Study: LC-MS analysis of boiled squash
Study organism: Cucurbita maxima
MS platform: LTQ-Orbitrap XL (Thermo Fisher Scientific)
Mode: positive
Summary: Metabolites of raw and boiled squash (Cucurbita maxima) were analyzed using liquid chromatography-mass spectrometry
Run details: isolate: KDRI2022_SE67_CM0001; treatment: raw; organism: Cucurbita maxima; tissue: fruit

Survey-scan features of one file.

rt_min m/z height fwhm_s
35.47 195.088 8.4e5 54
36.40 195.088 7.5e5 14
36.64 432.238 1.0e6 13
36.64 409.162 7.8e5 11
36.64 387.180 7.2e5 11
36.67 294.264 6.8e6 22
36.67 249.206 5.2e6 22
36.67 266.232 1.1e6 22
36.72 271.188 2.6e6 24
37.41 195.088 6.9e5 87
38.02 599.409 1.2e6 14
39.15 144.982 7.2e5 6
39.26 144.982 6.9e5 22
39.62 144.982 7.1e5 24
40.07 144.982 7.0e5 14
40.36 478.293 7.9e5 13
40.62 144.982 7.1e5 17
40.83 599.409 2.8e6 12
41.43 778.538 1.5e6 247
41.43 144.982 7.5e5 36
41.67 540.612 1.9e6 909
41.80 144.982 8.0e5 25
42.26 541.280 8.5e5 839
42.34 520.340 9.5e5 15
42.46 454.293 2.8e6 12
42.59 144.982 7.6e5 8
42.62 756.554 3.3e6 283
42.71 583.414 9.2e6 12
43.70 144.982 8.7e5 17
43.85 144.982 9.3e5 29
44.45 782.569 9.3e6 311
44.64 144.982 9.0e5 9
44.77 144.982 9.2e5 15
44.89 784.575 9.7e5 308
45.39 780.554 3.1e6 202
45.47 144.982 1.0e6 20
45.90 496.340 1.6e6 21
45.90 144.982 9.9e5 21
45.92 802.536 7.4e5 206
45.95 144.982 9.7e5 15
46.52 144.982 1.1e6 27
47.17 144.982 1.1e6 6
47.22 804.552 2.5e6 315
47.24 144.982 1.2e6 12
47.86 144.982 1.1e6 7
47.99 657.412 1.1e6 42
48.34 144.982 1.3e6 54
48.86 144.982 9.8e5 8
49.09 144.982 1.2e6 14
49.42 144.982 1.2e6 20
49.64 511.209 3.1e6 9
49.67 144.982 1.0e6 6
49.91 599.410 8.2e5 35
50.01 655.397 1.9e6 23
50.11 639.402 6.1e6 35
50.11 144.982 1.1e6 30
50.80 144.982 7.3e5 10
50.85 907.535 6.9e5 216
51.30 619.436 8.1e5 12
51.75 415.042 7.3e5 16
51.77 443.334 7.0e5 15
52.00 447.287 1.8e6 19
52.37 885.553 1.1e6 149
52.52 379.038 2.3e6 749
52.52 399.308 7.2e5 18
52.54 380.032 4.5e6 837
52.54 309.997 8.0e5 732
52.69 308.000 8.1e5 716
53.18 144.982 1.2e6 33
53.53 639.402 9.8e6 20
53.53 144.982 1.8e6 13
53.63 599.409 5.2e6 19
53.63 617.420 6.9e5 16
53.75 144.982 2.0e6 28
53.97 146.980 9.0e5 49
54.17 146.980 8.5e5 17
54.30 144.982 1.9e6 20
54.30 146.980 8.6e5 9
54.35 146.980 8.2e5 14
54.68 271.188 2.2e6 242
54.68 144.982 2.0e6 31
55.02 256.263 8.3e5 17
55.35 144.982 1.4e6 9
55.38 1122.627 1.8e6 26
55.45 1121.623 2.9e6 26
55.45 591.260 1.2e6 12
55.53 282.279 7.4e5 17
55.56 146.980 8.7e5 28
55.58 686.439 7.7e5 53
55.61 144.982 1.7e6 9
55.71 593.276 1.1e7 13
55.71 144.982 2.0e6 13
55.71 685.436 1.8e6 53
55.73 146.980 9.1e5 19
56.00 144.982 1.2e6 9
56.06 146.980 8.0e5 8
56.08 229.141 7.9e5 228
56.18 146.980 8.0e5 9
56.20 144.982 1.8e6 29
56.25 623.407 4.8e6 25
56.25 583.415 2.4e6 27
56.25 591.260 1.3e6 15
56.63 146.980 8.0e5 14
56.81 146.980 6.4e6 5
56.81 226.951 1.1e6 5
56.84 144.982 1.4e7 5
56.84 184.986 2.2e6 5
56.84 814.988 1.3e6 7
56.84 125.986 1.2e6 5
56.84 112.018 1.0e6 7
56.84 167.013 9.7e5 5
56.84 1283.677 9.1e5 7
56.84 818.982 7.4e5 7
56.84 480.984 7.1e5 5
56.84 100.510 7.1e5 7
56.87 132.004 4.2e6 5
